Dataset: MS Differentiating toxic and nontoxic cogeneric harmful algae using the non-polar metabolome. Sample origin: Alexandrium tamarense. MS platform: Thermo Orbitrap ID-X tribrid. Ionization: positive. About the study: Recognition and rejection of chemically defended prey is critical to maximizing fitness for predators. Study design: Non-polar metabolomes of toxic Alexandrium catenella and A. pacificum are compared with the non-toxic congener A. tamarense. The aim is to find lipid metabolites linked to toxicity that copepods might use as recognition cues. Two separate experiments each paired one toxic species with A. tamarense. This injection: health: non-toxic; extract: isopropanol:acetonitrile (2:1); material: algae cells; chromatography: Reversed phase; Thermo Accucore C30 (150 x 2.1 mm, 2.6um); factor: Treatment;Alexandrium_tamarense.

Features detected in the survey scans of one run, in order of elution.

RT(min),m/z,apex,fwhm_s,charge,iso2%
7.43,545.456,8.1e5,4,1,-
7.43,1687.382,4.7e5,4,1,-
7.43,889.768,3.3e5,3,-,-
7.44,968.771,2.4e6,4,1,-
7.44,928.739,1.6e6,8,-,-
7.44,1787.413,1.6e6,4,1,108
7.44,173.448,1.3e6,5,-,-
7.44,1737.397,1.1e6,4,1,-
7.44,1818.384,1.1e6,4,1,79
7.44,776.677,8.5e5,5,1,-
7.44,1216.387,6.9e5,3,1,92
7.44,913.769,6.8e5,6,-,-
7.44,931.750,6.1e5,3,1,-
7.44,963.666,5.9e5,4,1,-
7.44,595.472,5.7e5,4,-,-
7.44,937.799,5.1e5,2,-,-
7.44,1742.352,5.0e5,4,1,76
7.44,1712.386,4.9e5,3,-,-
7.44,982.786,4.6e5,5,-,-
7.44,981.767,4.0e5,6,-,-
7.45,1837.429,8.2e5,3,1,-
7.45,932.771,8.0e5,5,1,-
7.45,1761.397,5.4e5,2,-,-
7.45,1792.368,5.2e5,3,1,-
7.45,361.222,4.8e5,16,-,-
7.46,958.786,2.3e6,4,1,-
7.46,852.708,1.9e6,5,1,16
7.46,826.692,1.9e6,4,1,-
7.46,1036.833,1.8e6,5,1,45
7.46,1377.383,1.4e6,3,1,100
7.46,1863.443,1.1e6,4,1,-
7.46,996.802,1.1e6,3,1,-
7.46,1050.849,1.0e6,4,1,-
7.46,1812.416,5.5e5,3,-,-
7.46,1487.200,5.1e5,5,1,-
7.46,948.765,4.9e5,3,-,-
7.46,1870.410,4.4e5,3,1,-
7.46,1851.372,3.7e5,6,-,-
7.46,712.645,3.5e5,6,-,-
7.47,972.802,2.0e6,3,1,-
7.47,945.762,1.9e6,2,1,-
7.47,1001.836,8.1e5,4,-,-
7.47,1571.993,6.3e5,4,1,-
7.47,961.668,5.5e5,4,1,-
7.47,1088.864,4.4e5,2,-,-
7.47,894.666,3.7e5,4,-,-
7.47,866.781,3.1e5,3,-,-
7.48,971.710,9.2e5,3,1,-
7.48,1106.838,7.2e5,6,-,-
7.48,1891.470,3.5e5,4,-,-
7.49,1544.093,1.8e6,4,1,44
7.49,815.547,1.6e6,3,1,-
7.49,970.786,1.3e6,7,1,-
7.49,1449.173,7.6e5,3,-,-
7.49,1409.939,6.8e5,3,1,-
7.49,810.698,6.0e5,3,1,-
7.49,916.668,5.0e5,2,-,-
7.49,1451.181,4.2e5,4,-,-
7.49,876.708,3.2e5,7,-,-
7.50,1068.802,3.1e6,4,1,30
7.50,1076.864,2.9e6,3,1,30
7.50,1026.849,2.6e6,3,1,41
7.50,947.710,2.5e6,6,1,26
7.50,479.392,1.6e6,18,-,-
7.50,764.677,1.2e6,4,1,-
7.50,816.699,1.2e6,5,-,-
7.50,1570.109,7.9e5,4,1,64
7.50,1430.999,6.0e5,3,-,-
7.50,448.327,5.0e5,3,-,-
7.50,834.755,4.4e5,3,-,-
7.50,522.561,3.7e5,3,-,-
7.50,903.656,3.3e5,2,-,-
7.50,1550.009,3.2e5,4,-,-
7.50,787.704,3.1e5,4,-,-
7.50,764.574,3.1e5,5,-,-
7.50,1013.699,3.0e5,2,-,-
7.50,371.316,1.5e6,17,-,-
7.50,1020.802,1.5e6,3,1,27
7.50,738.661,6.4e5,6,1,-
7.50,1107.842,5.9e5,5,-,-
7.51,734.587,2.1e6,3,1,-
7.51,717.561,5.9e5,3,1,-
7.51,464.373,3.5e5,14,-,-
7.51,1600.135,3.2e5,4,-,-
7.52,458.420,7.3e5,26,-,-
7.52,1591.174,4.1e5,5,1,72
7.52,937.870,3.6e5,4,1,-
7.53,1715.412,8.8e5,5,-,-
7.53,923.854,6.5e5,4,1,-
7.53,1720.367,5.3e5,8,1,-
7.53,1842.463,4.2e5,4,-,-
7.53,413.266,3.8e5,10,-,-
7.53,910.750,3.1e5,3,-,-
7.54,897.695,1.1e6,4,1,24
7.54,836.749,9.6e5,3,1,-
7.54,1444.062,9.6e5,4,1,50
7.54,887.653,7.6e5,4,1,-
7.54,923.789,7.3e5,3,-,-
7.54,1770.384,6.5e5,3,1,-
7.54,949.805,5.6e5,2,-,-
